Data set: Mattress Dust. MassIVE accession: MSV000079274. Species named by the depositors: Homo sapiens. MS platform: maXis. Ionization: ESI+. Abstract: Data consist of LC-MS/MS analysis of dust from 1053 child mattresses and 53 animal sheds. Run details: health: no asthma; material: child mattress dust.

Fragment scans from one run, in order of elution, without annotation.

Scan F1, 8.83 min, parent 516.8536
x: [133.085, 144.076, 166.089, 175.095, 177.111, 188.101, 221.135, 289.157, 333.187, 334.189, 375.211, 377.213, 413.293]
height: [999, 363, 511, 265, 907, 286, 509, 490, 644, 225, 442, 409, 229]

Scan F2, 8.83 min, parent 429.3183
x: [142.939, 324.325, 347.250, 427.209, 429.319]
height: [48, 52, 53, 386, 999]

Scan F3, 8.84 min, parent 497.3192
x: [133.087, 134.094, 144.081, 166.089, 177.111, 188.102, 377.213, 399.279, 419.217, 437.236, 481.252, 494.806, 497.318]
height: [86, 32, 47, 31, 85, 32, 32, 27, 28, 27, 42, 32, 999]

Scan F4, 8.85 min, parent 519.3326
x: [133.085, 144.077, 166.088, 177.113, 181.005, 183.210, 221.138, 282.280, 289.164, 359.209, 377.215, 378.220, 517.371, 519.333]
height: [76, 34, 61, 65, 33, 29, 30, 45, 46, 36, 33, 42, 110, 999]

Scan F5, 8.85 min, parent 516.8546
x: [133.087, 144.072, 162.991, 166.090, 177.111, 333.189, 359.206, 375.209, 377.213]
height: [317, 960, 353, 532, 999, 340, 365, 423, 445]

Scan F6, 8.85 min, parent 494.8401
x: [133.087, 144.077, 177.113, 188.099, 217.100, 221.136, 289.161, 333.190, 375.200, 377.216, 419.220, 427.212, 443.295]
height: [996, 742, 999, 239, 226, 347, 239, 534, 192, 634, 268, 554, 230]

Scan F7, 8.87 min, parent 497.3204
x: [133.086, 144.077, 166.088, 177.112, 188.105, 289.157, 333.189, 377.216, 427.212, 494.800, 497.319]
height: [61, 93, 62, 47, 51, 79, 40, 61, 52, 62, 999]

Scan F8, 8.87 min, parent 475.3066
x: [133.086, 144.076, 177.113, 282.279, 333.188, 435.218, 472.303, 472.806, 473.346, 475.307]
height: [102, 48, 50, 51, 80, 36, 51, 73, 135, 999]

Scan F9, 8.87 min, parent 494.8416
x: [133.086, 144.077, 166.088, 177.111, 188.101, 210.113, 221.138, 333.182, 377.215, 427.210]
height: [797, 999, 501, 891, 515, 477, 626, 630, 425, 634]

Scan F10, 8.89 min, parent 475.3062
x: [133.085, 144.075, 166.087, 177.112, 282.279, 289.160, 333.188, 377.212, 472.800, 473.343, 475.305]
height: [44, 43, 36, 49, 39, 52, 60, 46, 43, 122, 999]

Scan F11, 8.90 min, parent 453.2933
x: [133.087, 144.079, 333.190, 450.287, 451.283, 453.292]
height: [67, 62, 66, 118, 46, 999]

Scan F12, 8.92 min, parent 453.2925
x: [133.085, 177.113, 333.185, 370.302, 437.243, 450.280, 453.293]
height: [93, 62, 76, 103, 74, 88, 999]

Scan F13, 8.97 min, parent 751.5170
x: [748.574, 751.517]
height: [14, 999]

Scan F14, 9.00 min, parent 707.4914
x: [133.085, 707.491]
height: [9, 999]

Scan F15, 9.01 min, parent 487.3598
x: [195.123, 487.360]
height: [39, 999]

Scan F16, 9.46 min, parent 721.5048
x: [283.262, 721.505]
height: [53, 999]

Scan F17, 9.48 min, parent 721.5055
x: [283.257, 721.505]
height: [28, 999]

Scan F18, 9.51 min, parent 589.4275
x: [589.427]
height: [999]

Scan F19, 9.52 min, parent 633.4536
x: [283.265, 633.455]
height: [14, 999]

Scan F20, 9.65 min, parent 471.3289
x: [413.324, 469.319, 471.330]
height: [113, 46, 999]

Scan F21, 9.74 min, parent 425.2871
x: [369.300, 425.286]
height: [36, 999]

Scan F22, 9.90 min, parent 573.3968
x: [572.479, 573.397]
height: [47, 999]

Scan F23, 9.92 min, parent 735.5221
x: [735.521]
height: [999]

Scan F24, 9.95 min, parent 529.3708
x: [529.371]
height: [999]

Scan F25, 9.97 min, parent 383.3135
x: [95.088, 338.376, 368.387, 383.313]
height: [27, 80, 242, 999]

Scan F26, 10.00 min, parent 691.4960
x: [133.082, 691.495]
height: [55, 999]

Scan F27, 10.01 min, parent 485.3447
x: [425.326, 485.344]
height: [23, 999]

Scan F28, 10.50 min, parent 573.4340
x: [573.434]
height: [999]

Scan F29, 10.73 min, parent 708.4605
x: [133.086, 144.075, 166.090, 188.102, 210.113, 221.136, 333.187, 377.207, 708.460]
height: [130, 51, 46, 43, 48, 52, 36, 56, 999]

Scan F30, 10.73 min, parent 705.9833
x: [133.087, 144.076, 166.092, 177.111, 178.114, 188.102, 210.115, 221.140, 333.189, 377.217, 421.242, 469.356]
height: [999, 952, 956, 823, 484, 707, 742, 480, 738, 592, 484, 480]

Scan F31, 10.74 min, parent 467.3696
x: [466.533, 467.370, 467.535]
height: [342, 999, 177]

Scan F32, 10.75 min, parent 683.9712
x: [133.086, 144.077, 166.089, 177.114, 178.116, 188.100, 210.115, 221.138, 254.147, 265.163, 333.183, 377.213, 419.228, 513.374]
height: [970, 471, 749, 999, 240, 511, 235, 566, 238, 261, 399, 271, 324, 231]

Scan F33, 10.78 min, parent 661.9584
x: [131.071, 133.085, 144.075, 166.089, 177.112, 188.105, 210.114, 221.134, 377.211, 419.222, 421.242, 465.268, 569.309]
height: [210, 999, 318, 467, 659, 302, 243, 190, 329, 217, 437, 201, 198]

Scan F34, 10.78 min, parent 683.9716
x: [117.091, 133.085, 144.076, 166.089, 177.112, 188.107, 221.133, 377.218, 419.231]
height: [298, 999, 559, 272, 449, 272, 248, 283, 265]

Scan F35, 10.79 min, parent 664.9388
x: [133.086, 144.077, 166.088, 177.110, 210.113, 265.169, 333.188, 377.216, 421.235, 664.936]
height: [95, 54, 66, 37, 43, 45, 46, 45, 61, 999]

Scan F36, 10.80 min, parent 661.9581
x: [133.085, 144.078, 166.091, 175.099, 177.112, 188.103, 210.115, 276.153, 375.196, 377.213, 421.242, 613.344, 657.358, 659.463]
height: [999, 599, 672, 219, 771, 504, 195, 198, 286, 605, 416, 219, 214, 373]

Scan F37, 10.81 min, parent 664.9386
x: [133.085, 144.076, 177.111, 333.189, 377.212, 664.936]
height: [97, 62, 78, 56, 72, 999]

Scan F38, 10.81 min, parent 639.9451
x: [133.087, 144.077, 155.097, 166.089, 177.111, 188.100, 210.113, 221.138, 333.191, 421.240]
height: [525, 999, 207, 372, 894, 256, 423, 301, 359, 198]

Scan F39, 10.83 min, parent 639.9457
x: [133.085, 144.077, 155.100, 166.091, 177.113, 188.100, 210.113, 232.132, 289.159, 333.190, 377.213, 419.226, 421.238, 569.318]
height: [999, 681, 160, 462, 767, 609, 374, 227, 180, 558, 286, 355, 366, 274]

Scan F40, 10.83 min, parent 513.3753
x: [511.399, 513.377]
height: [60, 999]

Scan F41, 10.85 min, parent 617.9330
x: [124.080, 133.087, 144.075, 166.087, 177.112, 188.103, 199.095, 333.189, 377.215, 378.222, 419.229, 421.243, 613.335, 615.444]
height: [184, 858, 999, 383, 605, 259, 175, 279, 310, 187, 195, 298, 193, 435]

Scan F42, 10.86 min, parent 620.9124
x: [133.086, 144.076, 166.090, 177.111, 333.188, 377.211, 465.254, 569.318, 620.909]
height: [63, 80, 70, 100, 72, 39, 27, 32, 999]

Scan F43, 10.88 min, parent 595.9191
x: [133.085, 144.078, 155.099, 166.088, 177.114, 188.104, 333.191, 377.218, 378.216, 421.237, 569.316]
height: [999, 528, 302, 276, 813, 509, 349, 205, 284, 218, 199]

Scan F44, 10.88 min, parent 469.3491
x: [466.535, 467.371, 467.537, 469.351]
height: [66, 41, 81, 999]

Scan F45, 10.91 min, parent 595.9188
x: [133.086, 144.075, 166.088, 177.110, 221.134, 377.216, 421.240]
height: [760, 999, 377, 688, 346, 519, 606]

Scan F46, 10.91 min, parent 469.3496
x: [466.535, 467.335, 467.538, 469.350]
height: [77, 49, 65, 999]

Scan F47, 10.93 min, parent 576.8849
x: [133.088, 144.075, 166.089, 576.887]
height: [119, 98, 92, 999]

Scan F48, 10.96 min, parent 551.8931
x: [133.085, 134.089, 144.075, 166.086, 177.110, 188.105, 221.138, 333.186, 377.212, 421.227, 471.335]
height: [600, 347, 999, 681, 757, 355, 329, 306, 320, 361, 379]

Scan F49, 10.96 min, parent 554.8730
x: [133.086, 144.074, 177.110, 377.216, 554.872]
height: [160, 72, 85, 78, 999]

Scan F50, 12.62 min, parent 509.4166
x: [509.416]
height: [999]
